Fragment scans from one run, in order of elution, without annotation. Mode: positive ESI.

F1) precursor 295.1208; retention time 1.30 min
  Product m/z Abundance (%)
     290.0663          2.65
     271.0524          6.65
     253.0322          4.03
     252.1143          2.58
     249.1137          2.52
     244.0629          3.13
     232.0922          2.48
     230.1265          5.42
     225.0455          3.45
     180.1210          2.74
     175.1065          3.42
     171.0632          3.36
     156.0858          2.65
     148.0444          4.39
     146.0096          4.55
     144.0858          2.71
     143.1007          3.49
     143.0636          2.68
     136.0603          3.97
     131.0339          2.78
     130.0869          3.36
     130.0334          4.03
     129.0861         11.91
     121.0686         11.29
     120.0639        100.00
     116.0532          3.36
     112.0692          2.36
     110.0526          3.42
     103.0357          8.36
     102.0359          6.94
      87.0123          2.61
      86.0794          6.45
      86.0418          4.26
      84.9410         14.78
      84.0610         13.53
      84.0242          5.45

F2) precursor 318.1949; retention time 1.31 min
  Product m/z Abundance (%)
     244.1521          2.39
     227.1437          2.45
     221.1253          2.28
     219.1231          4.36
     217.0691          2.45
     215.1298          6.07
     212.0905          2.45
     205.0678          2.28
     201.1117          2.35
     197.1179          2.76
     195.1334          2.42
     195.1027          2.69
     185.1503         14.45
     174.1172          3.38
     173.1145         35.74
     167.0705          3.13
     159.0807          6.17
     158.0780          2.35
     152.0407          2.52
     148.0468          2.35
     147.0962          2.76
     145.0456          2.45
     143.1037         16.94
     130.0899          3.20
     130.0323          4.64
     129.0858          9.03
     129.0484          4.26
     128.0956          3.65
     124.0655          2.32
     112.0710          4.40
     110.0527          7.57
      87.0800          7.19
      86.0768        100.00
      84.0619          8.35
      84.0249          7.16
      83.0400          2.66

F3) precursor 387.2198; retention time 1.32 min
  Product m/z Abundance (%)
     297.1109          7.56
     261.1368          6.72
     259.0830          7.14
     251.0997          6.38
     241.0678          8.99
     215.1269         38.06
     201.1107          7.48
     197.1155         36.47
     188.1018          6.22
     187.0952        100.00
     186.1120         10.25
     175.1031          6.13
     173.1136         57.47
     170.1034          8.15
     169.1184          8.57
     169.0824         14.20
     155.1028          7.06
     152.0910         12.10
     148.0455          9.50
     143.0662         11.09
     130.0864          6.72
     130.0343         20.51
     129.0868         26.56
     129.0512          8.32
     128.0885          9.08
     127.0673          7.23
     120.0637          6.56
     113.0534          9.75
     110.0536         14.37
     102.0378         10.84
     101.0528         10.00
      86.0770         47.56
      86.0417          9.08
      84.0623         10.68
      84.0241         39.33
      83.0398          6.22

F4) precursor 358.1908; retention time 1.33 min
  Product m/z Abundance (%)
     261.1333          8.81
     254.1412         10.10
     249.1348          9.33
     230.0313         10.88
     215.1261         11.01
     213.0771          9.58
     211.1334         21.77
     211.1102          9.72
     210.0999          9.33
     209.0774         15.03
     197.1080          8.94
     189.1110         35.23
     189.0729         52.05
     187.1286         15.67
     185.1472          9.20
     183.1352         49.61
     181.0893          8.81
     169.1195         16.46
     169.0873         14.64
     148.0649          8.68
     148.0464         10.49
     147.0983          9.84
     144.1043         18.79
     143.1018         44.17
     141.0869          9.20
     132.0870         34.33
     130.0322         15.03
     129.0864         26.17
     128.0534         12.56
     127.0696         20.73
     120.0483         18.65
     110.0536         27.34
      86.0765        100.00
      86.0413         42.48
      84.0605         42.87
      84.0255         28.37

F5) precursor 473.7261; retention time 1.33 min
  Product m/z Abundance (%)
     455.2003         11.56
     388.6674         24.22
     351.1472         11.72
     344.1699         12.34
     342.1405         13.12
     337.1590         25.15
     309.1591         11.56
     299.1640         42.65
     297.1481         18.43
     262.1008         14.53
     255.1098         12.66
     250.1100         13.12
     247.1233         15.16
     245.0644         17.97
     244.1185         11.41
     244.0838         24.84
     230.1114         12.82
     228.0316         17.19
     216.1311         18.59
     213.0728         11.88
     203.0542         12.96
     200.1276         17.97
     199.0972         29.05
     186.1132         19.37
     185.1537         24.06
     185.1112         13.44
     177.0740         17.65
     171.0688         17.65
     170.0875         13.60
     159.0609         16.09
     157.1189         62.79
     156.0606         18.75
     143.1016        100.00
     129.0848         40.16
      86.0763         61.43
      86.0418         28.76

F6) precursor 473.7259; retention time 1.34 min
  Product m/z Abundance (%)
     414.1990         26.03
     389.1671         57.18
     388.6703         40.60
     385.1280         19.01
     342.1461         21.58
     337.1519         21.96
     327.1651         21.40
     315.1501         15.12
     299.1649         32.30
     283.0365         18.64
     262.0946         51.86
     258.1026         15.50
     255.1369         16.60
     245.0666         33.40
     242.1391         18.26
     231.0910         44.46
     215.1245         18.08
     214.1107         15.87
     186.1090         22.51
     185.1543         25.10
     185.1148         21.40
     184.1385         17.71
     183.1355         23.99
     177.0726         39.11
     171.0977         26.03
     171.0623         20.30
     159.0609         19.92
     157.1178         42.26
     156.0600         15.12
     147.0607         17.71
     143.1017        100.00
     129.0851         81.35
      87.0397         20.48
      86.0758         93.16
      86.0400         21.77
      84.0244         15.69

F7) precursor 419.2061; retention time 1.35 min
  Product m/z Abundance (%)
     403.1743         17.20
     384.1944         31.81
     376.1679         22.53
     368.1771         36.16
     302.1963         16.60
     284.0561         21.14
     261.1135         23.32
     241.1423         36.35
     240.1227         18.77
     222.1219         22.53
     221.1168         35.96
     215.0908         51.37
     210.1005         27.86
     203.0940         34.99
     195.1362         32.81
     187.0941        100.00
     183.0977         23.32
     173.1116         16.99
     159.0611         16.41
     157.1188         16.60
     156.0695         18.38
     155.0677         24.30
     147.0627         36.77
     143.1036         16.80
     136.0581         22.73
     132.0871         23.32
     130.0356         26.49
     129.0873         71.92
     129.0504         28.66
     127.0687         25.68
     127.0284         19.17
     110.0531         49.61
     102.0388         35.57
      86.0770         28.47
      84.0602         22.73
      84.0248         42.09

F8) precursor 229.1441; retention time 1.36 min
  Product m/z Abundance (%)
     229.1416         18.87
     216.0469          9.25
     186.9950          9.44
     182.0117         13.98
     181.0827         19.96
     178.0468         11.43
     169.0813          9.62
     167.0727          9.44
     157.0931         26.32
     142.0505         11.07
     135.9302         12.34
     134.0526         11.80
     132.0858         15.78
     126.0609         12.71
     125.0553         13.61
     123.0393         19.60
     120.0625         18.87
     118.9509          9.80
     117.0409         10.35
     116.0524         21.23
     115.0377         12.52
     111.0590         15.25
     110.0533        100.00
     110.0060          9.44
     102.0395         11.43
     101.0542          9.80
      99.0754         13.06
      94.0475         16.33
      93.0263          9.98
      86.0753         50.83
      85.0312         10.71
      85.0094         19.60
      84.0614         42.82
      84.0249         78.76
      83.0407         11.80
      82.0449         21.41

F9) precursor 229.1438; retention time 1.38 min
  Product m/z Abundance (%)
     207.9962          8.96
     183.1369         23.66
     182.0918          9.14
     182.0138         44.43
     181.0844         24.73
     170.0495         24.73
     167.0824          8.60
     166.0529         17.20
     159.0740         15.59
     156.0643         11.29
     153.0054          9.50
     146.0847          8.42
     145.0919          8.96
     141.9467          9.14
     141.0874          8.42
     139.0709         32.08
     130.0744         23.47
     130.0468         17.57
     129.0864         31.01
     123.0822         10.75
     123.0368         15.05
     122.0500          8.60
     121.0596         15.23
     120.0630          9.14
     116.0527         41.75
     114.0712         10.22
     114.0481          9.14
     112.0698         12.72
     110.0533         57.52
     107.0296          9.50
      97.0585         13.26
      96.0258          8.96
      86.0761         64.36
      85.0073         16.85
      84.0611        100.00
      84.0243         81.20

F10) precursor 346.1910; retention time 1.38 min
  Product m/z Abundance (%)
     265.1003          4.54
     245.1326          4.54
     233.1059          4.29
     231.1089          5.67
     229.1076          8.07
     228.0981          8.76
     227.0901         37.45
     211.0351          4.29
     209.0795          7.38
     202.1150         12.99
     201.1112         31.40
     198.0930          6.37
     186.1531          4.67
     185.1505          8.95
     181.0843         11.22
     179.0661          4.98
     175.0994          5.55
     156.0726          5.11
     143.0989          8.07
     143.0405          4.54
     139.0740          5.04
     136.0560          5.17
     136.0438          5.23
     131.1028          4.22
     130.0355          4.41
     129.0851         19.17
     127.0697          7.06
     120.0615          7.50
     117.0586          4.86
     116.0535        100.00
     110.0505          6.56
     102.0354         46.02
      96.0276          5.61
      86.0768         87.74
      84.0611          8.70
      84.0239         22.69

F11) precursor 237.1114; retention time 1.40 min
  Product m/z Abundance (%)
     230.0717          3.13
     227.0988          6.10
     226.1080          4.48
     223.1372          3.08
     209.1344          2.70
     183.9014          5.24
     167.9622          2.92
     152.0657          2.59
     149.0547          2.49
     148.0714          2.49
     147.0970          2.49
     141.0850          2.76
     136.0579          2.43
     134.0803          2.54
     133.0133          3.56
     131.9963          2.49
     131.0452          3.24
     130.0882          5.40
     130.0692          4.54
     129.0842          6.75
     127.0705          4.64
     126.0434          4.00
     124.0964          3.08
     123.0664          2.54
     122.0530          5.46
     121.0658          4.86
     120.0638        100.00
     118.0489          2.70
     115.0666          4.27
     112.0690          2.92
     104.0411          4.54
     103.0346         11.56
      87.0791          2.65
      86.0736          7.51
      84.0613         11.40
      84.0235          2.65

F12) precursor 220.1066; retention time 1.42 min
  Product m/z Abundance (%)
     202.0940          5.27
     198.0307          4.38
     189.0375          4.91
     185.0845          4.11
     175.0811          4.91
     173.1104          6.61
     173.0788          4.28
     166.9968          5.18
     160.0850          4.82
     158.0467         13.39
     158.0000          5.09
     157.0662         10.71
     156.0608          8.57
     147.0447          4.46
     143.0606          5.00
     132.0650          4.20
     132.0287         22.14
     131.0332          5.54
     130.0782          4.28
     130.0498          5.89
     124.0599          7.77
     120.0638        100.00
     114.0873          3.84
     112.0607          3.93
     110.0524         28.12
     108.0396          4.38
     103.0357         27.15
     100.0607          4.46
      93.0496          7.68
      93.0247          7.06
      90.0364         13.84
      86.0768         15.09
      85.0475         12.85
      84.0573          4.20
      83.0404          4.64
      77.0173          7.14

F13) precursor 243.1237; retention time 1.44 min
  Product m/z Abundance (%)
     226.1516         11.11
     225.1490         74.32
     197.1531         32.86
     197.1122          3.89
     181.1252          4.49
     181.0829          3.84
     180.1293          8.33
     170.0904         17.49
     169.0822         10.32
     153.1329          7.48
     152.1289         42.43
     151.1046          3.79
     142.0914          7.78
     141.0867        100.00
     136.0566          5.29
     130.0877          3.99
     129.0874         12.92
     125.0539          5.83
     124.0962          5.33
     114.0913          3.64
     114.0263          7.57
     113.0905         49.80
     113.0622          4.19
     113.0171         21.19
     112.0585         19.40
     110.0520         12.66
      98.0795          4.24
      96.0609          8.83
      95.0307          5.48
      87.0803          8.12
      86.0768         65.72
      86.0401         10.62
      85.0641          6.43
      85.0202         29.10
      84.0610         83.50
      84.0244         31.76

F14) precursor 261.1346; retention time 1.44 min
  Product m/z Abundance (%)
     243.1278          3.77
     227.1058          3.63
     200.1370          3.77
     197.1159         20.87
     191.0996          2.56
     183.1072          2.24
     175.1034          2.20
     172.0952          2.17
     166.1103          2.92
     158.0806          2.63
     157.1177          2.24
     146.0143          3.02
     143.1040          3.06
     142.0907          3.06
     141.0864          2.67
     141.0499          2.56
     136.0599          3.77
     132.0860         37.23
     130.0821          3.20
     129.0847          8.22
     129.0453          2.74
     128.0541          2.63
     120.0664          3.27
     116.0542          3.63
     113.0553          5.33
     112.0695          2.70
     110.0525          6.15
     107.0312          2.95
     103.0398          2.74
     102.0373         21.23
     100.0036          3.66
      87.0828          9.00
      86.0771         74.41
      85.0079          2.92
      84.0605         16.11
      84.0243        100.00

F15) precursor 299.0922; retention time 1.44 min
  Product m/z Abundance (%)
     272.1599         15.59
     240.1228         16.63
     233.1353         14.81
     204.0877         14.81
     202.1136         14.28
     201.1104         60.01
     201.0848         17.66
     198.1530         18.18
     197.7863         14.81
     183.1367         21.30
     173.1148         38.96
     172.0835         49.34
     170.0697         15.06
     167.0692         24.94
     159.0972         17.66
     156.1109         19.74
     155.1036         61.82
     153.0483         16.63
     152.0407         17.14
     147.0269         14.55
     136.0454         17.14
     129.0872        100.00
     127.1046         39.75
     127.0740         18.44
     126.0767         38.70
     120.0643         28.83
     110.0536         38.96
     109.0620         22.85
      99.0614         14.81
      97.0097         21.81
      96.0620         17.41
      86.0760         83.89
      86.0432         15.06
      85.0648         18.70
      84.0608         72.71
      84.0255         18.44

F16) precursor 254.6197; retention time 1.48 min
  Product m/z Abundance (%)
     253.0773          3.91
     252.1320          4.86
     251.1361          4.10
     247.0320          3.41
     234.1131          7.38
     233.1286          3.91
     227.1020         29.15
     211.1296          3.72
     210.1106          3.66
     209.0872          7.51
     202.0747          6.31
     195.0989          7.57
     187.0636          3.85
     175.1037          5.87
     169.0459          3.28
     167.0999          4.35
     166.0434          8.14
     164.0651          3.59
     156.0594          4.48
     143.1009          5.17
     141.0517          7.64
     138.0511          3.28
     136.0632          4.92
     130.0453          3.28
     129.0876          5.74
     120.0631          8.07
     120.0294          4.54
     115.0730          3.91
     113.0549          4.98
     111.0507          6.31
     110.0533        100.00
     107.0315          7.57
      95.0383          3.41
      86.0754         11.42
      84.0611         11.67
      84.0239         49.02

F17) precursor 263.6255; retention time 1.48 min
  Product m/z Abundance (%)
     251.1403          5.02
     245.1285          2.29
     244.1532          3.52
     234.1085          2.84
     228.1027          3.55
     227.1029         45.53
     223.1454          1.58
     209.0922         12.73
     197.1176          6.89
     181.0939          4.10
     178.1206          2.91
     166.0463          7.87
     157.1184          3.28
     156.0619          4.26
     147.0984          1.48
     143.1024         10.96
     141.0496          4.68
     138.0511          4.84
     136.0656          1.74
     132.0862          6.43
     129.0855          2.17
     113.0522          1.80
     112.0684          1.40
     111.0563          5.51
     110.0535        100.00
     102.0361          7.84
      96.0245          3.61
      95.0406          1.46
      93.0262          3.26
      87.0787          1.34
      86.0766         27.73
      85.0285          1.77
      84.0603          1.42
      84.0248         54.00
      83.0408          3.49
      75.0344          1.56

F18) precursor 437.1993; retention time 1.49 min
  Product m/z Abundance (%)
     405.1662          6.03
     400.1868          2.08
     366.1606          3.95
     363.1820          2.05
     362.8337          1.94
     357.1561          2.58
     350.1588          2.05
     349.9911          2.08
     326.1120          2.40
     304.1709          2.40
     284.1540          3.07
     280.1072          6.67
     262.0954          1.87
     244.1209          2.33
     242.0943          2.01
     239.0996          2.26
     209.0870          4.34
     208.1074          2.29
     207.1019         26.07
     206.0657          1.83
     204.0952         10.13
     203.0914        100.00
     186.0790          3.67
     181.9798          1.83
     171.0682          2.58
     166.0683          2.44
     156.0626          2.96
     138.0391          1.98
     137.0623          7.45
     136.0597         85.74
     129.0878          3.78
     127.0686          3.95
     117.0457          2.08
     110.0517          1.87
     102.0357          3.63
      84.0586          2.47

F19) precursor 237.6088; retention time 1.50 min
  Product m/z Abundance (%)
     235.0518         10.13
     214.1110          9.88
     207.0639         13.67
     203.0589         10.38
     201.9084         14.69
     201.0047          9.88
     193.0170         12.66
     184.0868         15.95
     178.1217         15.44
     178.0763          9.37
     175.1063         17.72
     166.8961          9.88
     160.0799          9.88
     158.0705         23.29
     156.0631         18.23
     155.0640          9.88
     149.0419          9.62
     146.0475         12.92
     144.0286         10.38
     141.9644         11.40
     139.9888         12.15
     134.0866         10.89
     129.0851         41.53
     121.0655         15.44
     120.0627        100.00
     119.0574         17.47
     115.0734         10.13
     113.0904         10.38
     110.0547         23.79
     107.0293         12.40
     102.0379          9.88
      97.9529         10.13
      96.0257         12.66
      86.0759         17.21
      85.0651         11.14
      84.0613         36.96

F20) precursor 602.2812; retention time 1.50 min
  Product m/z Abundance (%)
     545.2402         21.46
     533.2339         15.33
     470.0764         12.03
     456.2009         40.33
     431.2277         35.13
     430.2238        100.00
     429.2061         12.03
     343.1764         12.03
     343.1273         27.83
     341.1006         19.10
     325.1035         13.68
     315.1239         16.98
     299.7044         12.50
     297.0390         15.80
     288.1163         13.92
     287.1271         12.98
     285.1553         19.58
     284.1527         34.91
     276.1222         13.68
     274.0949         16.04
     268.0838         17.21
     260.1495         57.57
     256.1566         47.41
     254.0669         11.79
     240.1286         16.27
     217.0450         13.21
     188.0924         43.87
     187.0933         14.86
     181.0874         13.68
     172.0593         17.92
     171.0630         75.68
     156.0660         20.04
     147.0615         73.34
     127.0333         18.63
     110.0523         21.70
     101.0524         29.25

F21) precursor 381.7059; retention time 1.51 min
  Product m/z Abundance (%)
     343.2269          6.29
     327.1422          3.59
     323.1620          3.51
     283.1234          3.38
     242.1070          3.47
     240.1310         10.32
     239.1405         24.43
     239.1009          6.29
     227.1113          4.15
     215.1275         32.25
     211.1005          4.11
     207.1040          3.87
     202.0718          4.84
     197.1195          7.01
     185.0766          3.51
     181.0831         13.99
     169.1161          4.27
     166.0490          4.60
     156.0614          4.96
     155.0643          4.23
     147.0294         12.73
     137.0642         11.85
     136.0603        100.00
     130.0714          5.24
     130.0332          4.27
     129.0861         38.62
     128.0641          3.95
     119.0320          9.31
     110.0528         17.98
     101.0556          4.51
     100.0571          3.38
      91.0358         12.46
      86.0760         11.44
      84.0622         18.95
      84.0236         12.90
      83.0422          3.47

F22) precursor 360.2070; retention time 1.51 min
  Product m/z Abundance (%)
     329.1456          5.91
     291.0584          5.49
     269.0805          5.41
     259.1416          8.40
     256.0843          6.57
     247.1170         14.48
     227.0971          6.41
     212.0910          8.65
     202.1118          7.07
     189.0808          8.73
     188.0553          6.16
     185.1523         35.11
     185.0429         13.06
     184.1417          6.07
     183.1366         27.61
     182.0309          6.74
     175.1060          6.90
     157.1142          9.81
     157.0488          6.49
     148.0449         32.37
     147.0595          9.40
     143.1051          5.91
     139.0412          9.74
     133.0453          5.49
     130.0336         19.30
     129.0866         39.11
     127.0683          6.41
     115.0680          7.07
     113.0928          6.82
     110.0539         13.98
      87.0797          5.82
      87.0347          8.23
      86.0771        100.00
      86.0379          8.48
      84.0624         24.38
      84.0235          7.07

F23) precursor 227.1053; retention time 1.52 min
  Product m/z Abundance (%)
     209.0772         16.56
     184.0270         10.97
     181.0852        100.00
     169.0827         14.70
     169.0431          8.70
     166.0452          9.11
     157.0939         16.15
     156.0646          8.49
     153.0891         13.05
     145.0170          9.94
     141.0931         10.97
     140.0506         12.01
     137.0163         10.14
     136.0585          9.11
     129.0820          8.70
     126.0395         13.87
     125.0548         38.31
     124.0365         22.99
     120.0636         23.19
     116.0553         18.84
     115.9839         16.98
     115.0044         16.15
     112.0664         13.87
     112.0331         11.39
     110.0549         24.63
     103.0353         13.24
      98.0460         13.45
      96.0630         10.56
      95.0403         10.56
      93.0478          8.49
      86.0761          8.28
      86.0266         10.14
      84.0612         20.91
      84.0249         95.21
      82.9939         23.61
      82.0444         15.32

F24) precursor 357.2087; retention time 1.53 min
  Product m/z Abundance (%)
     306.1535          7.03
     302.0940          6.92
     285.0257          6.57
     275.1515          7.03
     258.1347         17.11
     254.1045          7.03
     247.1226         11.68
     244.1202         75.83
     244.0424          6.69
     240.1239         16.78
     233.0934          6.81
     227.0932          8.16
     223.1151          8.16
     222.1127         13.38
     195.1080          6.57
     189.0722         21.42
     187.0941         16.21
     185.1521         35.72
     183.1351         33.33
     183.1029         11.68
     183.0656          6.92
     148.0695          6.81
     147.0622         54.10
     136.0592          7.60
     133.0452          7.82
     130.0365         15.87
     129.0863        100.00
     115.0697         10.09
     113.0557          8.39
     112.0704          9.98
     110.0529         15.65
      98.0479          8.73
      86.0770         70.75
      86.0400         28.22
      84.0617         47.85
      84.0247         17.00

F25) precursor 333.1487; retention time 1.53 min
  Product m/z Abundance (%)
     277.1336          8.15
     267.1262          7.23
     251.1258          7.35
     246.0885          8.84
     219.1149          7.92
     215.1269         31.10
     201.0723         20.20
     175.0998          8.38
     175.0533          9.53
     171.0499         12.98
     170.0459         57.62
     166.0716         11.36
     159.0789         33.76
     157.0783          8.61
     156.0693          7.23
     155.0687         19.63
     139.0377          8.73
     136.0648         12.05
     132.0835         10.33
     132.0669         19.52
     130.0898         10.79
     130.0455         15.61
     130.0340         12.29
     129.0863         42.60
     127.0723          9.99
     115.0342          9.30
     112.0709          9.30
     110.0532         23.65
     102.0384         17.57
     101.0530         13.09
      99.0356          8.95
      87.0766         13.21
      86.0769        100.00
      86.0418          7.46
      84.0606         32.84
      84.0230         20.56

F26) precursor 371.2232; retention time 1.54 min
  Product m/z Abundance (%)
     371.2274         37.23
     365.2063         13.15
     329.1671         16.87
     310.9893         12.16
     302.1338         13.65
     277.1060         12.66
     271.1275         12.90
     262.9467         13.65
     252.1299         12.41
     242.8995         13.15
     242.1039         15.14
     227.1016         12.41
     212.0536         16.13
     211.1373         17.87
     200.1241         11.66
     199.9724         12.41
     198.1192         28.05
     197.1154        100.00
     191.8592         17.61
     189.1050         12.90
     174.1062         14.89
     165.0585         12.16
     159.0611         15.88
     155.0691         16.13
     147.0959         20.35
     141.0516         11.91
     140.0719         12.41
     130.0689         82.13
     129.0853         43.68
     129.0504         41.19
     127.0700         30.27
     112.0229         20.10
     110.0568         19.85
      86.0770         86.87
      84.0605         69.48
      84.0229         32.76

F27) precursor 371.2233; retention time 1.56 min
  Product m/z Abundance (%)
     371.2215         66.16
     305.1390         11.72
     304.1414         13.50
     303.1108         13.50
     297.0864         16.81
     295.1270         11.51
     284.1119         11.29
     266.0881         11.29
     255.1356         11.06
     238.0234         15.49
     228.1612         12.61
     225.9986         11.72
     203.0763         11.51
     201.0735         11.29
     199.0917         13.27
     197.1160        100.00
     180.0625         14.60
     173.0782         11.06
     169.1187         19.25
     147.0999         44.70
     144.0566         12.17
     142.0364         11.51
     141.0549         10.84
     130.0697         77.44
     129.0852         67.24
     129.0476         57.08
     127.0702         12.61
     125.0960         11.29
     120.0693         11.94
     113.0578         12.61
     110.0545         18.36
      86.0787         52.20
      86.0397         21.02
      84.9425         13.05
      84.0619         65.28
      84.0248         20.58

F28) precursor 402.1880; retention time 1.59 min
  Product m/z Abundance (%)
     373.1625         34.23
     327.1597         18.41
     320.2011         14.55
     316.1859         15.98
     314.1279         20.83
     269.1397         12.55
     258.1309         19.82
     245.0679         34.52
     241.1049         16.13
     240.1246         23.54
     235.0814         40.50
     217.0752         12.98
     215.1304         15.83
     215.0865         14.55
     201.1114         19.82
     198.1142         21.12
     197.1157         15.55
     187.0930         26.68
     185.0779         34.81
     181.1251         13.27
     175.1061         13.40
     173.0775         37.23
     169.0830         13.12
     167.0656         16.55
     157.0809         34.08
     155.0675         22.40
     148.0455        100.00
     130.0915         17.97
     130.0346         38.23
     129.0846         54.64
     127.0705         19.40
     116.0520         15.41
     102.0362         34.67
      86.0767         22.53
      84.0610         57.23
      84.0263         28.25

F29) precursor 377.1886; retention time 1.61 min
  Product m/z Abundance (%)
     359.1725          4.25
     342.1707          7.23
     341.1613         19.12
     333.1561          6.20
     307.0240          4.13
     293.1413         29.27
     270.1203          4.42
     260.1033          7.98
     243.0989          5.97
     217.1168         11.65
     216.1112        100.00
     215.1322          8.55
     215.1011          4.13
     209.0876          5.34
     200.1125          3.73
     199.1022          3.85
     199.0605          4.31
     198.1007          5.00
     184.0802          8.09
     181.0871          6.71
     180.0833          4.19
     159.0657          4.53
     156.0863          4.02
     155.0712          4.76
     154.0395          3.67
     150.0764          7.69
     143.1005          4.53
     142.0890          3.67
     136.0592          5.91
     129.0858          7.69
     116.0521         10.91
     110.0533          4.08
     102.0370          9.53
      86.0788         19.29
      85.0080          5.00
      84.0613         11.48

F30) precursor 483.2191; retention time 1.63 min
  Product m/z Abundance (%)
     446.4352          4.58
     408.1717          6.63
     391.1813          5.92
     367.6809          4.90
     355.1234          5.69
     354.1215          9.95
     343.1413          5.29
     342.1788          5.29
     332.1360         13.59
     315.1273          4.66
     283.0811          4.50
     276.1358          4.35
     275.0980          4.74
     258.0979          4.42
     246.1108          4.66
     245.1036        100.00
     242.1396         12.56
     233.1539          5.13
     227.1340          4.50
     198.0674          4.50
     187.0950         15.48
     183.1405          6.24
     181.0799          6.16
     179.1033          6.08
     171.0582          4.42
     157.0847          4.98
     156.0634          5.76
     148.0424         10.90
     131.1021         20.23
     129.0884         13.51
     127.0730          4.58
     127.0225          5.13
     110.0055          4.42
     102.0362          5.21
      86.0790         10.11
      84.0608          8.14

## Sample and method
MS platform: maXis
Study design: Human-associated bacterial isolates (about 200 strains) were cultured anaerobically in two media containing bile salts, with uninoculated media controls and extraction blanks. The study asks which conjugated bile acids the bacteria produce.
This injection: extract: methanol; method: polar C18 reverse phase, positive ESI, maXis Q-ToF; medium: reinforced clostridial medium with bile salts; strain: Parabacteroides sp. D13; time: 72 h anaerobic incubation; run type: medium control
Dataset: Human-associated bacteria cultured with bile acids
